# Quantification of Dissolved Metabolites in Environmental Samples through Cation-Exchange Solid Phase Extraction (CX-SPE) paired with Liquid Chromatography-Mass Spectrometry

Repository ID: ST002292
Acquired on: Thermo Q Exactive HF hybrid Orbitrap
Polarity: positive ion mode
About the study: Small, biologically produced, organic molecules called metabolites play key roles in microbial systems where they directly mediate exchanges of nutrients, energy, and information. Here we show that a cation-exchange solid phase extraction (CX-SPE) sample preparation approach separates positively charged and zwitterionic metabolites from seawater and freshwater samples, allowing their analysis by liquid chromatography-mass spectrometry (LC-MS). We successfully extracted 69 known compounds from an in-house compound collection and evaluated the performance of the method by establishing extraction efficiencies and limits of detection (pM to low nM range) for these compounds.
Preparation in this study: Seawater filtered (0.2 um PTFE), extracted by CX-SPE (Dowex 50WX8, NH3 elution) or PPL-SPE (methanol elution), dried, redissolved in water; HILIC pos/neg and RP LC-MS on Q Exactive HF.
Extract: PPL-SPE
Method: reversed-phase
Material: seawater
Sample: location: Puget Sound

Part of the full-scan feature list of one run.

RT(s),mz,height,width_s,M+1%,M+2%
283,274.202,3.0e5,6,17,-
283,335.124,1.4e5,3,-,-
283,229.144,1.3e5,7,-,-
283,348.202,9.9e4,4,-,-
283,320.171,1.2e5,3,-,-
283,124.041,1.1e5,7,-,-
283,193.123,1.1e5,15,-,-
284,288.144,1.5e5,3,-,-
284,257.139,9.9e4,11,-,-
284,251.125,8.8e4,6,-,-
284,138.057,1.5e5,3,-,-
284,316.176,1.1e5,7,-,-
284,293.118,8.7e4,3,-,-
284,271.118,8.4e4,5,-,-
284,233.090,8.0e4,2,-,-
284,252.091,3.9e5,3,13,-
284,190.144,3.3e5,3,-,-
284,218.175,3.0e5,4,15,-
284,167.576,2.3e5,3,-,-
284,127.112,1.1e5,3,-,-
284,158.570,9.9e4,4,-,-
284,113.097,7.1e4,3,-,-
284,253.107,7.1e4,5,-,-
285,147.564,9.5e4,3,-,-
285,340.197,7.8e4,3,-,-
285,110.522,2.1e5,9,-,-
286,154.123,1.0e5,6,-,-
286,428.192,7.4e4,118,-,-
286,367.162,1.6e5,3,-,-
286,297.134,1.1e5,6,-,-
286,353.160,9.9e4,108,-,-
286,423.165,8.1e4,83,-,-
286,227.983,7.2e4,188,-,-
286,295.118,6.4e4,85,-,-
287,193.080,1.9e5,3,-,-
287,137.988,1.6e5,289,-,-
287,222.525,8.5e4,5,-,-
287,167.070,7.1e4,8,-,-
287,399.165,6.8e4,86,-,-
287,165.074,1.7e5,3,-,-
